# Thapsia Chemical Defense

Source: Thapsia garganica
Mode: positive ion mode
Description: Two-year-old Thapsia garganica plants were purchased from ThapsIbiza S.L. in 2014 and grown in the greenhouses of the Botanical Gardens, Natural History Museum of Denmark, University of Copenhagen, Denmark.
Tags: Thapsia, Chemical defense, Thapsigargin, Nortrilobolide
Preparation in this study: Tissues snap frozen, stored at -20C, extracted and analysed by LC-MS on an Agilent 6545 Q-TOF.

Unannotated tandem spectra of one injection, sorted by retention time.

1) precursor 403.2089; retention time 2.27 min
```
* 237.1271 | 29
* 239.1438 | 37
* 255.1370 | 21
* 265.1226 | 79
* 267.1373 | 23
* 269.0807 | 22
* 269.1534 | 22
* 283.1325 | 248
* 297.1487 | 79
* 301.1060 | 16
* 311.1275 | 195
* 313.1419 | 19
* 315.1596 | 34
* 325.1425 | 161
* 343.1543 | 483
* 343.2480 | 15
* 344.1563 | 19
* 371.1486 | 138
* 375.1801 | 25
* 403.2087 | 999
```

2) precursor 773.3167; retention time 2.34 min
```
* 385.1622 | 999
* 385.3393 | 31
* 411.1411 | 806
* 773.3135 | 154
```

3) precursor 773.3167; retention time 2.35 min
```
* 77.0381 | 36
* 133.1003 | 33
* 341.1719 | 68
* 353.1356 | 32
* 367.1523 | 606
* 385.1628 | 999
* 411.1419 | 137
```

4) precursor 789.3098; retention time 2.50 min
```
* 341.1716 | 31
* 357.1672 | 652
* 367.1523 | 39
* 385.1625 | 999
* 386.1656 | 41
* 401.1567 | 85
* 429.1515 | 170
```

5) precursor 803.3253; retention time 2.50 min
```
* 295.1654 | 34
* 313.1774 | 89
* 321.1447 | 30
* 327.1567 | 34
* 339.1554 | 61
* 357.1671 | 759
* 381.1674 | 105
* 399.1779 | 999
* 401.1576 | 171
* 443.1672 | 197
```

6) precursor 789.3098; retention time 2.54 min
```
* 153.1257 | 35
* 261.1126 | 44
* 357.1682 | 309
* 367.1519 | 122
* 385.1631 | 381
* 386.1694 | 31
* 401.1557 | 642
* 429.1120 | 33
* 429.1519 | 994
* 445.1469 | 120
* 575.5016 | 30
* 745.3204 | 62
* 745.3691 | 34
* 789.3102 | 999
```

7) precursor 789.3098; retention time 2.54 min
```
* 329.0976 | 43
* 357.1673 | 600
* 358.1715 | 45
* 367.1512 | 36
* 385.1619 | 999
* 386.1662 | 51
* 401.1580 | 140
* 429.1501 | 119
```

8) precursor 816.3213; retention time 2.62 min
```
* 385.1628 | 184
* 410.1575 | 999
* 411.1613 | 44
* 428.1684 | 229
* 429.1524 | 403
* 816.3203 | 374
```

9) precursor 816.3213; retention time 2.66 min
```
* 385.1620 | 181
* 410.1573 | 999
* 428.1672 | 220
* 429.1519 | 438
* 816.3195 | 341
```

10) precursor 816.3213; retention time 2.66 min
```
* 283.1323 | 47
* 385.1623 | 666
* 410.1575 | 999
* 411.1601 | 41
* 428.1678 | 383
* 429.1522 | 97
```

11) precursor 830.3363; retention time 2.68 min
```
* 364.1515 | 98
* 385.1618 | 608
* 399.1776 | 80
* 410.1573 | 107
* 424.1727 | 999
* 425.1757 | 50
* 428.1676 | 49
* 429.1519 | 122
* 442.1835 | 516
```

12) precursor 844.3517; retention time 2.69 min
```
* 399.1765 | 117
* 424.1725 | 999
* 425.1754 | 35
* 442.1834 | 434
* 443.1679 | 255
* 800.3592 | 72
* 844.3507 | 640
```

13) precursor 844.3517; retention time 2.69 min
```
* 265.1216 | 32
* 364.1513 | 91
* 399.1777 | 460
* 424.1727 | 999
* 425.1761 | 31
* 442.1833 | 614
* 443.1700 | 100
```

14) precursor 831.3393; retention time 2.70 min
```
* 385.1618 | 110
* 386.1660 | 90
* 410.1595 | 34
* 411.1612 | 47
* 424.1731 | 941
* 424.2761 | 37
* 425.1767 | 974
* 425.2788 | 36
* 429.1520 | 274
* 430.1562 | 249
* 442.1839 | 270
* 443.1861 | 334
* 787.3475 | 74
* 831.3392 | 999
```

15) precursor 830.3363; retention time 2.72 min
```
* 385.1620 | 87
* 424.1732 | 999
* 425.1768 | 48
* 429.1528 | 230
* 442.1842 | 285
* 786.3455 | 35
* 830.3361 | 510
```

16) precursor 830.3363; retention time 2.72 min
```
* 307.1299 | 36
* 315.1599 | 30
* 321.1467 | 32
* 364.1519 | 96
* 385.1626 | 618
* 386.1661 | 41
* 424.1735 | 999
* 425.1758 | 42
* 429.1519 | 103
* 442.1843 | 585
```

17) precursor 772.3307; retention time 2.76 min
```
* 341.1729 | 152
* 366.1675 | 465
* 384.1772 | 161
* 385.1626 | 775
* 385.2416 | 33
* 410.1578 | 999
* 410.2562 | 32
* 428.1669 | 354
* 429.1521 | 238
* 728.3400 | 67
* 772.3312 | 871
```

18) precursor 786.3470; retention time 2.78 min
```
* 366.1677 | 999
* 367.1711 | 34
* 384.1773 | 393
* 385.1625 | 208
* 399.1774 | 275
* 424.1729 | 260
* 442.1826 | 147
* 443.1674 | 555
* 742.3542 | 83
* 786.3452 | 874
```

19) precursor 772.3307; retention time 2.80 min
```
* 341.1721 | 104
* 366.1680 | 576
* 384.1780 | 131
* 385.1627 | 865
* 386.1648 | 34
* 410.1581 | 999
* 428.1689 | 281
* 429.1527 | 385
* 728.3390 | 52
* 772.3306 | 821
```

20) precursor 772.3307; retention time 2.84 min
```
* 366.1678 | 999
* 384.1774 | 163
* 385.1621 | 400
* 410.1574 | 284
* 428.1667 | 91
* 429.1523 | 703
* 430.1549 | 32
* 772.3304 | 665
```

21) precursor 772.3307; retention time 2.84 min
```
* 341.1722 | 198
* 366.1676 | 911
* 367.1714 | 37
* 384.1775 | 125
* 385.1622 | 999
* 386.1649 | 32
* 410.1572 | 212
* 428.1675 | 111
* 429.1516 | 135
```

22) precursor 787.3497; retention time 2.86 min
```
* 341.1723 | 37
* 342.1744 | 25
* 366.1671 | 139
* 367.1699 | 112
* 384.1779 | 20
* 385.1624 | 326
* 386.1654 | 231
* 399.1751 | 32
* 424.1726 | 439
* 425.1763 | 605
* 442.1830 | 230
* 443.1848 | 205
* 444.1704 | 69
* 743.3590 | 44
* 787.3485 | 999
```

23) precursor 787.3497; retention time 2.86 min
```
* 237.1288 | 48
* 238.1299 | 58
* 266.1251 | 35
* 297.1805 | 40
* 341.1721 | 751
* 342.1754 | 609
* 344.1569 | 37
* 364.1508 | 99
* 365.1543 | 112
* 366.1664 | 174
* 367.1699 | 185
* 382.1593 | 37
* 384.1781 | 49
* 385.1630 | 258
* 386.1657 | 300
* 399.1765 | 261
* 400.1805 | 190
* 424.1732 | 948
* 425.1757 | 999
* 442.1830 | 484
* 443.1873 | 684
* 444.1804 | 39
```

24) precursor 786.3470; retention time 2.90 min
```
* 307.1299 | 37
* 315.1593 | 32
* 321.1453 | 35
* 341.1720 | 610
* 342.1757 | 34
* 343.1544 | 34
* 364.1508 | 95
* 366.1660 | 39
* 385.1620 | 257
* 399.1777 | 35
* 424.1732 | 999
* 425.1766 | 39
* 442.1838 | 407
```

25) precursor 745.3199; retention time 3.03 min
```
* 88.0743 | 6
* 135.0775 | 7
* 261.1011 | 6
* 313.1747 | 5
* 341.1697 | 8
* 344.1853 | 8
* 347.1457 | 6
* 382.1371 | 7
* 385.1605 | 14
* 401.1566 | 126
* 401.2273 | 5
* 402.1379 | 5
* 429.1530 | 7
* 745.3202 | 999
```

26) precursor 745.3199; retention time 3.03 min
```
* 313.1761 | 60
* 341.1722 | 126
* 357.1662 | 173
* 385.1646 | 89
* 401.1567 | 999
* 401.2324 | 34
* 402.1606 | 58
* 657.3381 | 32
```

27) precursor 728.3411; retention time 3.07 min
```
* 239.1435 | 47
* 297.1826 | 53
* 307.1303 | 39
* 341.1727 | 974
* 342.1761 | 31
* 366.1682 | 999
* 384.1787 | 211
* 385.1635 | 352
```

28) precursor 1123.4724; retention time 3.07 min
```
* 517.2046 | 999
* 629.2571 | 244
* 1123.4700 | 109
```

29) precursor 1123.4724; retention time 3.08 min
```
* 83.0489 | 363
* 181.0836 | 860
* 291.1230 | 267
* 417.1513 | 344
* 469.1819 | 87
* 517.2047 | 999
* 517.3178 | 35
* 518.2060 | 52
* 569.2352 | 78
* 629.2567 | 353
```

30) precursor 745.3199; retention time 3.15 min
```
* 341.1702 | 33
* 385.1621 | 208
* 401.1573 | 784
* 402.1595 | 33
* 657.3425 | 39
* 701.3280 | 30
* 745.3196 | 999
```

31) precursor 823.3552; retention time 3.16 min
```
* 237.1270 | 44
* 257.1528 | 191
* 265.1202 | 34
* 267.1377 | 66
* 269.1531 | 64
* 271.1690 | 62
* 283.1310 | 70
* 285.1476 | 894
* 297.1480 | 156
* 299.1638 | 47
* 311.1266 | 222
* 315.1588 | 252
* 325.1422 | 53
* 343.1533 | 399
* 357.1713 | 54
* 371.1474 | 568
* 375.1798 | 955
* 375.2738 | 35
* 376.1817 | 72
* 403.1745 | 655
* 529.2037 | 157
* 823.3531 | 999
```

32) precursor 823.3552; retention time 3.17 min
```
* 195.1169 | 164
* 197.1324 | 308
* 209.1322 | 293
* 223.1112 | 203
* 225.1267 | 302
* 237.1269 | 559
* 239.1423 | 311
* 253.1215 | 274
* 255.1378 | 158
* 257.1530 | 410
* 265.1217 | 470
* 269.1170 | 427
* 269.1530 | 413
* 271.1324 | 269
* 271.1683 | 173
* 283.1320 | 944
* 285.1478 | 999
* 297.1481 | 499
* 311.1275 | 556
* 315.1585 | 301
* 343.1531 | 304
* 371.1487 | 210
```

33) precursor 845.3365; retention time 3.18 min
```
* 339.1564 | 36
* 381.1670 | 111
* 399.1779 | 999
* 443.1678 | 155
```

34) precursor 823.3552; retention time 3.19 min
```
* 225.1275 | 63
* 237.1273 | 127
* 239.1426 | 85
* 253.1214 | 89
* 257.1536 | 239
* 265.1211 | 136
* 267.1380 | 112
* 269.1172 | 62
* 269.1529 | 101
* 271.1319 | 115
* 271.1684 | 76
* 283.1323 | 350
* 285.1483 | 999
* 297.1482 | 307
* 299.1628 | 61
* 311.1276 | 586
* 315.1588 | 419
* 325.1429 | 126
* 343.1542 | 580
* 371.1487 | 828
* 375.1801 | 975
* 403.1754 | 116
```

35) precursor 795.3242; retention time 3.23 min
```
* 241.1216 | 32
* 255.1367 | 31
* 257.1532 | 37
* 269.1160 | 65
* 283.1324 | 756
* 285.1481 | 168
* 301.1435 | 183
* 311.1276 | 115
* 315.1589 | 220
* 317.1740 | 41
* 329.1378 | 161
* 343.1537 | 38
* 357.1329 | 999
* 358.1351 | 41
* 361.1643 | 56
* 389.1591 | 51
```

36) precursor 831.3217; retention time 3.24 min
```
* 367.1515 | 65
* 381.1675 | 178
* 385.1626 | 257
* 399.1778 | 204
* 429.1524 | 999
* 430.1560 | 36
* 443.1682 | 522
* 444.1705 | 31
* 787.3299 | 51
* 831.3199 | 658
```

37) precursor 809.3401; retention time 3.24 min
```
* 197.1325 | 192
* 223.1115 | 148
* 225.1276 | 139
* 237.1273 | 212
* 239.1430 | 162
* 241.1220 | 157
* 253.1219 | 178
* 255.1376 | 206
* 257.1527 | 128
* 265.1226 | 200
* 269.1167 | 415
* 269.1513 | 99
* 271.1331 | 128
* 283.1331 | 999
* 285.1484 | 462
* 297.1480 | 135
* 311.1278 | 268
* 315.1227 | 96
* 315.1580 | 146
* 329.1383 | 191
* 343.1537 | 122
* 357.1333 | 181
```

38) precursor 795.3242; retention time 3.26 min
```
* 183.1156 | 61
* 197.1318 | 89
* 209.0954 | 138
* 211.1117 | 77
* 223.1117 | 117
* 225.1273 | 96
* 241.0856 | 68
* 241.1217 | 258
* 251.1057 | 57
* 253.1206 | 60
* 255.1013 | 103
* 255.1373 | 189
* 269.1170 | 443
* 283.1326 | 999
* 285.1480 | 239
* 297.1124 | 66
* 301.1423 | 58
* 311.1267 | 100
* 315.1226 | 102
* 315.1584 | 71
* 329.1386 | 175
* 357.1331 | 206
```

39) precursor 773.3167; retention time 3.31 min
```
* 341.1724 | 124
* 367.1517 | 55
* 385.1625 | 999
* 386.1656 | 41
* 429.1522 | 540
* 773.3148 | 479
```

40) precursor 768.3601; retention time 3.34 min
```
* 211.1481 | 41
* 239.1441 | 41
* 257.1541 | 47
* 271.1695 | 999
* 272.1733 | 49
* 283.1328 | 239
* 285.1489 | 128
* 299.1651 | 105
* 301.1437 | 121
* 313.1436 | 201
* 315.1595 | 188
* 317.1753 | 516
* 329.1384 | 152
* 345.1700 | 900
* 357.1338 | 709
* 361.1640 | 270
* 363.1799 | 77
* 389.1599 | 778
* 407.1703 | 42
* 723.3383 | 70
* 751.3312 | 113
* 768.3591 | 867
```

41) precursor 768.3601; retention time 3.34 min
```
* 197.1323 | 87
* 211.1477 | 82
* 239.1432 | 87
* 257.1535 | 64
* 267.1378 | 43
* 269.1164 | 43
* 271.1697 | 999
* 283.1329 | 308
* 285.1488 | 130
* 299.1641 | 80
* 301.1428 | 107
* 311.1277 | 75
* 313.1441 | 295
* 315.1591 | 114
* 317.1751 | 270
* 329.1392 | 99
* 345.1696 | 283
* 357.1335 | 736
* 361.1651 | 59
* 389.1602 | 98
```

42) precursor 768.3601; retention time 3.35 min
```
* 183.1168 | 119
* 197.1323 | 518
* 209.0961 | 146
* 211.1480 | 833
* 223.1118 | 112
* 225.1265 | 197
* 239.1431 | 530
* 241.1209 | 189
* 251.1060 | 111
* 255.1006 | 114
* 255.1372 | 139
* 267.1371 | 120
* 269.1176 | 420
* 271.1322 | 116
* 271.1693 | 999
* 283.1329 | 844
* 285.1479 | 483
* 313.1438 | 337
* 315.1226 | 151
* 317.1744 | 106
* 329.1379 | 226
* 357.1337 | 268
```

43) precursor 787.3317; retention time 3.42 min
```
* 297.1826 | 51
* 339.1570 | 38
* 341.1729 | 999
* 342.1761 | 41
* 381.1678 | 110
* 385.1629 | 395
* 399.1783 | 929
* 400.1810 | 40
* 443.1678 | 105
```

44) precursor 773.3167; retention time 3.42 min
```
* 341.1724 | 141
* 367.1514 | 57
* 385.1628 | 999
* 429.1526 | 611
* 729.3242 | 56
* 773.3152 | 674
```

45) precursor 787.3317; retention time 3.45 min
```
* 295.1668 | 35
* 297.1829 | 55
* 339.1557 | 44
* 341.1723 | 999
* 342.1759 | 45
* 381.1671 | 103
* 385.1621 | 390
* 399.1778 | 907
* 443.1672 | 115
```

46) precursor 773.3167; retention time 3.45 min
```
* 341.1725 | 126
* 367.1513 | 70
* 385.1625 | 999
* 386.1660 | 39
* 429.1520 | 525
* 729.3240 | 39
* 773.3143 | 801
```

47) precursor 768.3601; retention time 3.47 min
```
* 211.1476 | 61
* 239.1426 | 103
* 257.1523 | 47
* 267.1375 | 105
* 269.1170 | 45
* 271.1320 | 51
* 271.1692 | 999
* 283.1327 | 428
* 285.1477 | 228
* 299.1640 | 183
* 301.1431 | 171
* 311.1274 | 119
* 313.1431 | 801
* 315.1586 | 203
* 317.1749 | 207
* 327.1593 | 107
* 329.1380 | 144
* 345.1693 | 225
* 357.1335 | 919
* 361.1644 | 103
* 389.1597 | 217
* 751.3304 | 84
```

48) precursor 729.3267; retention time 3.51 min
```
* 341.1723 | 169
* 385.1619 | 999
* 386.1651 | 32
* 729.3240 | 540
```

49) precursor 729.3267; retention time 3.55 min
```
* 341.1724 | 222
* 385.1624 | 999
* 386.1662 | 33
* 729.3241 | 498
```

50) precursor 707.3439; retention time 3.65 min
```
* 239.1435 | 47
* 271.1697 | 999
* 272.1724 | 34
* 299.1644 | 61
* 313.1432 | 197
* 317.1749 | 247
* 327.1602 | 37
* 345.1697 | 431
* 707.3438 | 330
```

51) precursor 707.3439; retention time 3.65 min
```
* 211.1477 | 90
* 239.1431 | 107
* 271.1695 | 999
* 285.1491 | 51
* 299.1637 | 86
* 313.1439 | 286
* 317.1747 | 95
* 345.1698 | 94
```

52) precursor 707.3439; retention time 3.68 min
```
* 211.1475 | 47
* 239.1423 | 33
* 267.1370 | 32
* 271.1689 | 999
* 272.1717 | 39
* 285.1472 | 35
* 299.1639 | 120
* 313.1435 | 395
* 317.1746 | 291
* 327.1584 | 73
* 345.1699 | 447
* 365.2292 | 36
* 707.3425 | 763
```

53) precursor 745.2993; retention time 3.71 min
```
* 357.1467 | 123
* 401.1365 | 999
* 402.1395 | 52
* 657.3185 | 38
* 701.3087 | 101
* 745.2986 | 946
```

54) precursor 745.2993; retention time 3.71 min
```
* 357.1459 | 589
* 401.1357 | 999
* 402.1412 | 45
```

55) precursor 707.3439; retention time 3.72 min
```
* 211.1480 | 51
* 239.1425 | 39
* 267.1371 | 44
* 271.1693 | 976
* 271.2499 | 34
* 272.1720 | 33
* 285.1477 | 51
* 299.1637 | 108
* 313.1436 | 512
* 317.1743 | 203
* 327.1588 | 111
* 345.1694 | 475
* 365.2301 | 355
* 707.3425 | 999
```

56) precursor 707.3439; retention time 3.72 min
```
* 197.1316 | 37
* 211.1476 | 75
* 239.1432 | 135
* 267.1371 | 54
* 271.1693 | 999
* 272.1725 | 37
* 285.1480 | 90
* 299.1636 | 100
* 313.1439 | 627
* 317.1747 | 76
* 327.1591 | 65
* 345.1692 | 88
* 365.2294 | 279
```

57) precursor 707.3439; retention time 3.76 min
```
* 271.1696 | 563
* 285.1461 | 61
* 299.1658 | 67
* 313.1442 | 305
* 317.1754 | 101
* 327.1552 | 35
* 345.1689 | 415
* 365.2299 | 999
* 707.3412 | 447
```

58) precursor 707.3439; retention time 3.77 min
```
* 211.1473 | 49
* 239.1426 | 75
* 267.1382 | 128
* 271.1328 | 45
* 271.1689 | 657
* 285.1481 | 78
* 299.1643 | 58
* 313.1435 | 486
* 317.1749 | 82
* 327.1585 | 93
* 345.1703 | 103
* 365.1536 | 31
* 365.2296 | 999
* 365.3269 | 41
```

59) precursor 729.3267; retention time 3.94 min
```
* 341.1714 | 142
* 367.1498 | 50
* 385.1627 | 999
* 386.1645 | 51
* 729.3287 | 213
```

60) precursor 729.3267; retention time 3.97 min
```
* 341.1705 | 52
* 367.1519 | 38
* 385.1625 | 462
* 386.1644 | 24
* 429.1523 | 14
* 685.3348 | 34
* 729.3243 | 999
```

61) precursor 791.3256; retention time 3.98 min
```
* 83.0485 | 123
* 291.1227 | 162
* 411.2134 | 183
* 455.2062 | 40
* 457.2195 | 34
* 647.2804 | 51
* 747.3357 | 896
* 748.3386 | 100
* 791.3251 | 999
```

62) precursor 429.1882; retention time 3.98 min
```
* 55.0534 | 58
* 83.0487 | 999
* 83.0937 | 35
* 291.1226 | 835
* 292.1258 | 61
* 313.1032 | 465
* 429.1881 | 646
```

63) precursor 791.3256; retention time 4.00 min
```
* 83.0489 | 127
* 291.1221 | 118
* 411.2128 | 203
* 457.2195 | 66
* 747.3341 | 788
* 747.4659 | 25
* 748.3387 | 82
* 791.3240 | 999
```
